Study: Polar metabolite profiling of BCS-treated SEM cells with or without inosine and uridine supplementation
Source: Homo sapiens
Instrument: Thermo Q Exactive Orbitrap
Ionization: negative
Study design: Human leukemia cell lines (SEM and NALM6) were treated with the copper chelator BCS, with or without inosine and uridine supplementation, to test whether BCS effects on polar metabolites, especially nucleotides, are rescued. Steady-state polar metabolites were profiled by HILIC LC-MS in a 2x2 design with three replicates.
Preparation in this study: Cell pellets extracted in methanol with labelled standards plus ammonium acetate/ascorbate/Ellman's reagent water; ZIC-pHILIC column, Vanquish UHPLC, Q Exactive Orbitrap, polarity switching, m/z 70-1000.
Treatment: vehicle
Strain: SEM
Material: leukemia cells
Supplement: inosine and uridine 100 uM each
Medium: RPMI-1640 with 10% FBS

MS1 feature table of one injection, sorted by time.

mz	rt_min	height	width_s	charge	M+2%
335.062	10.49	9.5e4	23	-	-
118.024	10.49	9.4e4	18	-	-
187.026	10.49	8.3e4	20	-	-
153.993	10.49	8.1e4	25	-	-
278.056	10.51	2.6e5	36	-	-
263.041	10.51	2.1e5	13	-	-
128.000	10.51	1.4e5	43	-	-
280.056	10.51	1.1e5	23	-	-
219.176	10.51	9.3e4	8	-	-
168.031	10.51	6.6e4	22	-	-
341.073	10.53	1.1e6	15	1	-
275.041	10.53	2.6e5	23	-	-
557.081	10.53	1.6e5	32	-	-
175.017	10.53	1.5e5	21	-	-
593.042	10.53	7.8e4	9	-	-
164.036	10.53	4.9e4	13	-	-
112.989	10.55	7.2e5	15	-	-
467.048	10.55	1.5e5	13	-	-
291.008	10.55	9.6e4	49	-	-
505.084	10.55	8.1e4	18	-	-
603.990	10.55	7.7e4	14	-	-
129.094	10.55	7.1e4	23	-	-
101.061	10.55	6.9e4	19	-	-
135.021	10.57	2.0e5	20	-	-
422.795	10.57	1.7e5	9	-	-
182.060	10.57	1.3e5	6	-	-
244.971	10.57	1.1e5	32	-	-
156.031	10.57	9.8e4	19	-	-
299.041	10.59	1.2e5	19	-	-
433.062	10.59	8.5e4	22	-	-
115.078	10.59	7.9e4	93	-	-
533.087	10.59	7.1e4	8	-	-
171.989	10.59	6.4e4	11	-	-
75.009	10.61	1.3e6	15	-	-
285.073	10.61	2.5e5	15	-	-
326.188	10.61	1.2e5	14	-	-
368.977	10.61	1.2e5	15	-	-
555.065	10.61	1.1e5	15	-	-
171.140	10.61	9.3e4	12	-	-
188.021	10.61	8.1e4	26	-	-
154.976	10.61	8.0e4	9	-	-
303.083	10.63	8.1e5	14	1	-
139.005	10.63	1.1e5	40	-	-
206.031	10.63	1.0e5	26	-	-
357.047	10.63	9.5e4	13	-	-
208.986	10.63	8.4e4	21	-	-
334.010	10.65	1.4e6	14	-	-
246.990	10.65	1.3e5	8	-	-
422.967	10.65	9.2e4	8	-	-
85.004	10.65	7.8e4	87	-	-
121.004	10.65	6.4e4	12	-	-
134.989	10.66	3.3e5	8	-	-
149.010	10.66	2.6e5	15	-	-
291.016	10.66	2.5e5	14	-	-
451.073	10.66	2.0e5	21	-	-
319.011	10.66	1.8e5	13	-	-
422.785	10.66	1.5e5	8	-	-
295.031	10.66	1.3e5	15	-	-
493.064	10.66	1.1e5	29	-	-
262.025	10.66	9.8e4	12	-	-
231.051	10.66	8.8e4	13	-	-
445.004	10.66	8.8e4	19	-	-
134.026	10.66	8.6e4	57	-	-
212.974	10.66	7.9e4	21	-	-
302.052	10.66	7.1e4	11	-	-
207.094	10.66	5.8e4	13	-	-
263.021	10.68	3.3e5	14	-	-
184.987	10.68	1.4e5	22	-	-
449.038	10.68	1.1e5	14	-	-
114.057	10.68	9.6e4	29	-	-
162.021	10.68	9.3e4	26	-	-
121.042	10.68	6.1e4	11	-	-
135.026	10.70	6.4e5	18	-	-
235.046	10.70	5.0e5	18	-	-
261.948	10.70	4.0e5	18	-	-
135.042	10.70	2.1e5	20	-	-
135.075	10.70	1.9e5	5	-	-
120.003	10.70	1.9e5	14	-	-
395.064	10.70	9.9e4	20	-	-
143.073	10.70	8.5e4	77	-	-
309.992	10.70	7.5e4	36	-	-
217.017	10.70	7.0e4	9	-	-
263.058	10.70	5.4e4	12	-	-
124.042	10.70	5.0e4	12	-	-
94.030	10.70	4.1e4	11	-	-
667.024	10.72	1.9e5	33	-	-
135.049	10.72	1.3e5	18	-	-
558.113	10.72	1.0e5	13	-	-
135.015	10.72	9.8e4	20	-	-
261.966	10.72	8.7e4	14	-	-
194.998	10.72	5.3e4	8	-	-
402.011	10.74	2.3e5	18	-	-
541.085	10.74	2.1e5	24	-	-
421.042	10.74	1.3e5	42	-	-
238.008	10.74	8.6e4	33	-	-
479.085	10.74	7.2e4	21	-	-
265.056	10.76	3.4e5	15	-	-
404.028	10.76	2.0e5	14	-	-
343.031	10.76	1.4e5	15	-	-
84.009	10.76	1.3e5	60	-	-
458.902	10.76	1.1e5	38	-	-
82.030	10.76	1.1e5	57	-	-
387.015	10.76	7.6e4	15	-	-
210.041	10.76	7.1e4	18	-	-
393.067	10.76	6.2e4	20	-	-
140.000	10.76	6.0e4	8	-	-
219.176	10.76	5.9e4	12	-	-
334.046	10.78	1.2e6	16	-	-
523.074	10.78	3.0e5	57	1	-
295.885	10.78	2.8e5	34	-	-
239.004	10.78	2.7e5	43	-	-
425.072	10.78	2.5e5	54	-	-
525.053	10.78	2.0e5	16	-	-
477.069	10.78	1.9e5	34	-	-
201.005	10.78	1.2e5	19	-	-
326.964	10.78	1.1e5	24	-	-
238.979	10.78	1.1e5	45	-	-
260.992	10.78	1.0e5	73	-	-
537.053	10.78	9.1e4	14	-	-
689.007	10.78	9.1e4	20	-	-
395.083	10.78	9.0e4	40	-	-
288.975	10.78	8.4e4	20	-	-
82.961	10.78	7.1e4	11	-	-
491.048	10.78	7.0e4	18	-	-
249.062	10.78	6.9e4	22	-	-
274.003	10.78	6.7e4	22	-	-
130.089	10.78	6.7e4	16	-	-
310.050	10.78	6.5e4	13	-	-
578.960	10.80	2.0e5	22	-	-
170.011	10.80	1.5e5	60	-	-
337.022	10.80	1.4e5	14	-	-
168.982	10.80	1.2e5	13	-	-
313.020	10.80	1.1e5	15	-	-
168.014	10.80	9.4e4	40	-	-
213.041	10.80	9.3e4	25	-	-
276.987	10.80	9.0e4	37	-	-
540.088	10.80	8.2e4	9	-	-
458.986	10.80	6.5e4	6	-	-
639.049	10.80	6.1e4	6	-	-
129.057	10.82	9.7e4	86	-	-
123.903	10.82	8.5e4	28	-	-
291.053	10.82	8.3e4	24	-	-
181.993	10.82	8.2e4	18	-	-
351.056	10.82	7.8e4	21	-	-
181.027	10.82	6.6e4	6	-	-
409.064	10.82	6.0e4	15	-	-
522.077	10.82	5.1e4	12	-	-
542.088	10.82	4.7e4	13	-	-
390.036	10.84	8.3e5	7	-	-
367.052	10.84	3.8e5	34	-	-
285.025	10.84	3.2e5	18	-	-
365.035	10.84	2.9e5	20	1	-
396.970	10.84	2.2e5	18	-	-
297.883	10.84	2.2e5	29	-	-
395.027	10.84	1.7e5	16	-	-
146.019	10.84	1.5e5	13	-	-
406.044	10.84	1.4e5	38	-	-
403.031	10.84	9.4e4	13	-	-
118.006	10.84	7.6e4	9	-	-
205.036	10.84	6.5e4	12	-	-
237.025	10.84	6.2e4	8	-	-
340.203	10.84	6.2e4	11	-	-
603.990	10.84	5.6e4	8	-	-
119.036	10.84	5.2e4	18	-	-
440.998	10.86	2.2e5	15	-	-
441.069	10.86	1.5e5	14	-	-
421.007	10.86	1.3e5	27	-	-
509.059	10.86	8.5e4	22	-	-
426.069	10.88	9.6e5	41	1	-
483.043	10.88	8.5e5	13	1	-
495.043	10.88	3.1e5	26	1	-
482.047	10.88	2.5e5	14	-	-
494.047	10.88	1.1e5	22	-	-
312.008	10.90	3.0e5	38	-	-
254.979	10.90	1.5e5	25	-	-
407.063	10.90	1.2e5	32	-	-
497.059	10.90	1.1e5	12	-	-
461.016	10.90	1.0e5	8	-	-
737.998	10.90	9.5e4	14	-	-
427.054	10.92	1.4e6	12	1	-
279.036	10.92	1.0e6	15	1	-
313.004	10.92	9.6e5	41	1	-
408.059	10.92	3.9e5	26	-	-
439.034	10.92	3.2e5	12	-	-
485.059	10.92	2.8e5	8	-	-
193.036	10.92	2.4e5	17	-	-
744.086	10.92	1.9e5	16	-	-
441.050	10.92	1.3e5	11	-	-
371.538	10.92	1.2e5	14	-	-
328.980	10.92	9.7e4	25	-	-
295.067	10.92	9.5e4	36	-	-
241.036	10.92	6.9e4	24	-	-
96.960	10.94	9.7e5	14	-	-
87.009	10.94	9.1e5	24	-	-
409.099	10.94	7.3e5	21	-	-
100.988	10.94	5.1e5	15	-	-
426.057	10.94	3.1e5	13	-	-
247.007	10.94	2.6e5	13	-	-
467.084	10.94	1.1e5	32	-	-
283.067	10.94	1.0e5	12	-	-
